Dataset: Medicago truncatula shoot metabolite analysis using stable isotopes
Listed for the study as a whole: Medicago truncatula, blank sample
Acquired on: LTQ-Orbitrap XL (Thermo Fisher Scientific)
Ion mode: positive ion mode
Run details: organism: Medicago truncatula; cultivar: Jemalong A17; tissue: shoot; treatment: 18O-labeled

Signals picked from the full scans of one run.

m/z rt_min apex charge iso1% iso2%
297.155 15.82 4.7e5 1 12 -
195.088 15.82 4.5e5 - - -
168.054 15.82 3.5e5 2 14 -
335.110 15.82 2.3e5 1 13 -
231.170 15.82 2.3e5 1 11 -
283.079 15.82 1.2e5 - - -
462.157 15.82 1.1e5 1 20 51
170.539 15.82 1.0e5 - - -
278.124 15.82 9.5e4 - - -
261.145 15.85 4.0e5 1 12 3
247.129 15.85 1.8e5 - - -
414.083 15.85 1.6e5 - - -
381.107 15.85 9.4e4 - - -
128.036 15.85 9.2e4 - - -
229.155 15.88 1.9e5 1 13 -
243.134 15.88 1.5e5 - - -
140.071 15.88 1.3e5 - - -
112.076 15.88 1.2e5 - - -
139.544 15.88 1.1e5 - - -
180.063 15.91 2.3e5 1 10 -
332.134 15.94 4.9e5 1 15 -
334.138 15.94 4.8e5 1 15 8
394.219 15.98 1.0e5 - - -
256.851 15.98 9.8e4 3 43 -
395.222 15.98 9.4e4 - - -
342.716 16.02 1.5e5 - - -
348.177 16.05 1.8e5 - - -
185.117 16.09 1.9e5 - - -
223.143 16.09 1.8e5 - - -
228.050 16.09 1.6e5 1 10 -
133.061 16.16 4.6e5 - - -
462.157 16.16 1.1e5 1 20 47
442.165 16.16 1.0e5 1 24 -
444.169 16.19 4.5e5 1 20 7
356.155 16.19 3.6e5 - - -
340.114 16.19 3.5e5 1 16 8
125.986 16.19 3.3e5 - - -
305.077 16.19 3.2e5 1 12 8
323.088 16.19 3.1e5 1 15 6
361.111 16.19 1.8e5 1 11 15
345.070 16.19 1.8e5 1 12 14
321.118 16.19 1.6e5 - - -
216.123 16.19 1.6e5 - - -
303.108 16.19 1.4e5 1 11 11
302.208 16.19 1.1e5 1 14 -
357.153 16.23 3.8e5 1 12 12
355.149 16.23 2.3e5 - - -
379.135 16.23 1.1e5 - - -
331.100 16.26 4.3e5 1 11 13
249.061 16.26 3.3e5 1 8 14
309.118 16.26 1.3e5 - - -
215.063 16.26 1.1e5 - - -
483.209 16.30 1.2e5 1 24 -
229.155 16.41 3.0e5 1 13 3
291.082 16.41 1.6e5 1 9 -
353.144 16.41 1.5e5 1 14 -
281.099 16.41 1.0e5 - - -
375.126 16.41 9.5e4 - - -
231.170 16.44 2.9e5 1 11 -
336.093 16.44 1.8e5 1 14 17
370.171 16.44 1.3e5 - - -
319.066 16.44 1.2e5 - - -
284.207 16.48 2.4e5 1 13 -
239.149 16.48 2.3e5 - - -
256.176 16.48 1.8e5 - - -
256.851 16.48 1.2e5 3 29 -
261.131 16.48 1.1e5 - - -
253.118 16.55 1.9e5 1 13 -
325.149 16.58 5.8e5 1 14 -
202.565 16.58 5.1e5 2 16 -
163.097 16.58 4.7e5 1 7 -
195.088 16.58 4.4e5 - - -
191.057 16.58 2.8e5 2 13 -
409.102 16.58 2.0e5 - - -
666.318 16.58 1.7e5 - - -
117.091 16.58 1.6e5 - - -
344.123 16.58 1.6e5 - - -
524.144 16.58 1.5e5 - - -
369.114 16.58 1.5e5 - - -
182.052 16.58 1.1e5 - - -
505.240 16.58 1.1e5 1 18 -
407.141 16.61 1.5e5 1 18 -
146.118 16.61 1.1e5 - - -
102.034 16.64 3.9e5 - - -
386.202 16.64 2.9e5 1 13 -
231.170 16.64 2.7e5 - - -
385.159 16.64 1.6e5 1 18 -
280.129 16.64 1.5e5 - - -
476.178 16.64 1.2e5 - - -
345.168 16.68 1.4e5 1 19 -
343.164 16.68 1.4e5 1 16 -
537.278 16.72 1.1e5 2 49 -
359.122 16.79 5.7e5 1 18 -
361.127 16.79 4.0e5 1 19 -
357.118 16.79 2.4e5 1 19 -
234.097 16.79 2.3e5 - - -
381.104 16.79 1.3e5 - - -
383.108 16.79 1.1e5 - - -
281.160 16.79 1.0e5 - - -
376.149 16.79 9.8e4 - - -
